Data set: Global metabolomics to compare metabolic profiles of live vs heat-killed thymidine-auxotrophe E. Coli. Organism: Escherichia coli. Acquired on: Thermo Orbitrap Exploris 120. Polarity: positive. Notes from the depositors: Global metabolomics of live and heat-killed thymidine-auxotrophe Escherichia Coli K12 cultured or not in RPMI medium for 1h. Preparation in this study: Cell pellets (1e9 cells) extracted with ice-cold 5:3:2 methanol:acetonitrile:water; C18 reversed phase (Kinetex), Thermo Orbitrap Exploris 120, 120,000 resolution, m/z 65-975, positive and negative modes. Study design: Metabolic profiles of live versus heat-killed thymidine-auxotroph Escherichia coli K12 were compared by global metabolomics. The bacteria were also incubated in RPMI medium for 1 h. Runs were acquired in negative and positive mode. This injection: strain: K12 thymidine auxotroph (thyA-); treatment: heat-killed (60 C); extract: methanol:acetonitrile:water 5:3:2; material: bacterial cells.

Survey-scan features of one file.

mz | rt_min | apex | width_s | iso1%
552.411 | 2.18 | 6.3e5 | 2 | 28
146.980 | 2.18 | 5.8e5 | 9 | -
395.126 | 2.18 | 2.8e5 | 2 | 22
288.253 | 2.18 | 2.7e5 | 1 | -
557.366 | 2.18 | 2.2e5 | 2 | 32
733.620 | 2.18 | 2.1e5 | 14 | -
730.610 | 2.18 | 1.5e5 | 10 | -
554.200 | 2.18 | 9.7e4 | 3 | -
332.280 | 2.18 | 5.9e4 | 1 | -
89.008 | 2.18 | 5.8e4 | 14 | -
700.204 | 2.18 | 4.6e4 | 2 | -
397.784 | 2.18 | 4.2e4 | 4 | -
659.283 | 2.18 | 4.0e4 | 4 | -
508.385 | 2.18 | 5.8e5 | 2 | 24
235.097 | 2.18 | 2.9e5 | 2 | -
732.617 | 2.18 | 2.5e5 | 15 | -
731.614 | 2.18 | 1.5e5 | 14 | -
183.080 | 2.18 | 1.4e5 | 2 | -
337.235 | 2.18 | 1.1e5 | 6 | -
383.259 | 2.18 | 9.2e4 | 8 | -
327.271 | 2.18 | 7.6e4 | 7 | -
279.232 | 2.18 | 6.3e4 | 2 | -
720.577 | 2.18 | 4.6e4 | 2 | -
447.139 | 2.18 | 3.9e4 | 2 | -
719.467 | 2.18 | 3.8e4 | 2 | -
737.634 | 2.19 | 6.3e5 | 15 | -
690.507 | 2.19 | 5.8e5 | 15 | 42
464.358 | 2.19 | 4.3e5 | 2 | 30
760.619 | 2.19 | 2.9e5 | 3 | -
420.332 | 2.19 | 2.6e5 | 3 | 31
513.340 | 2.19 | 1.8e5 | 2 | -
657.325 | 2.19 | 1.7e5 | 5 | 42
469.314 | 2.19 | 1.6e5 | 2 | -
337.105 | 2.19 | 1.4e5 | 2 | -
112.520 | 2.19 | 1.3e5 | 6 | -
381.261 | 2.19 | 8.9e4 | 2 | -
82.517 | 2.19 | 4.7e4 | 9 | -
741.480 | 2.19 | 4.4e4 | 3 | -
734.624 | 2.19 | 4.2e5 | 15 | -
307.188 | 2.19 | 1.9e5 | 2 | -
376.306 | 2.19 | 1.6e5 | 2 | -
425.288 | 2.19 | 1.0e5 | 2 | -
302.233 | 2.19 | 8.5e4 | 3 | -
82.294 | 2.19 | 8.2e4 | 12 | -
294.939 | 2.19 | 8.1e4 | 3 | -
652.370 | 2.19 | 8.0e4 | 5 | -
422.173 | 2.19 | 7.5e4 | 1 | -
321.240 | 2.19 | 7.1e4 | 10 | -
757.609 | 2.19 | 6.3e4 | 3 | -
227.201 | 2.19 | 5.0e4 | 2 | -
754.598 | 2.19 | 4.9e4 | 1 | -
351.214 | 2.19 | 4.3e4 | 2 | -
160.074 | 2.19 | 4.3e4 | 2 | -
181.988 | 2.19 | 4.2e4 | 3 | -
314.269 | 2.19 | 4.1e4 | 4 | -
719.573 | 2.19 | 4.0e4 | 3 | -
306.895 | 2.19 | 3.7e4 | 1 | -
99.055 | 2.20 | 8.6e5 | 2 | -
440.277 | 2.20 | 7.7e5 | 2 | 21
97.076 | 2.20 | 3.1e5 | 1 | -
762.626 | 2.20 | 3.0e5 | 4 | 35
122.071 | 2.20 | 2.5e5 | 2 | -
692.524 | 2.20 | 2.2e5 | 14 | 44
158.964 | 2.20 | 2.0e5 | 3 | -
710.606 | 2.20 | 1.6e5 | 15 | -
462.259 | 2.20 | 1.4e5 | 2 | -
405.146 | 2.20 | 7.1e4 | 1 | -
82.071 | 2.20 | 7.0e4 | 11 | -
430.389 | 2.20 | 5.0e4 | 6 | -
714.505 | 2.20 | 4.3e4 | 2 | -
79.838 | 2.20 | 3.8e4 | 7 | -
81.848 | 2.20 | 3.7e4 | 3 | -
369.170 | 2.20 | 9.4e5 | 2 | 21
736.630 | 2.20 | 9.0e5 | 14 | -
126.103 | 2.20 | 6.5e5 | 2 | -
128.118 | 2.20 | 6.1e5 | 2 | -
249.112 | 2.20 | 5.3e5 | 3 | 17
437.207 | 2.20 | 3.6e5 | 2 | 24
226.952 | 2.20 | 2.8e5 | 2 | -
412.212 | 2.20 | 1.9e5 | 2 | -
716.523 | 2.20 | 1.6e5 | 10 | 54
761.622 | 2.20 | 1.5e5 | 3 | -
758.612 | 2.20 | 1.5e5 | 4 | 77
216.923 | 2.20 | 9.5e4 | 3 | -
372.347 | 2.20 | 9.2e4 | 4 | -
782.601 | 2.20 | 8.9e4 | 2 | 59
756.605 | 2.20 | 7.1e4 | 6 | -
81.595 | 2.20 | 6.4e4 | 2 | -
447.347 | 2.20 | 5.7e4 | 8 | -
172.956 | 2.20 | 5.1e4 | 5 | -
512.275 | 2.20 | 5.0e4 | 4 | -
766.536 | 2.20 | 4.9e4 | 3 | -
200.201 | 2.20 | 4.2e4 | 4 | -
221.117 | 2.20 | 3.6e5 | 2 | 15
744.554 | 2.20 | 2.7e5 | 15 | -
327.377 | 2.20 | 1.3e5 | 2 | -
449.193 | 2.20 | 1.1e5 | 3 | -
281.248 | 2.20 | 1.1e5 | 6 | -
478.293 | 2.20 | 1.0e5 | 4 | -
299.258 | 2.20 | 8.9e4 | 3 | -
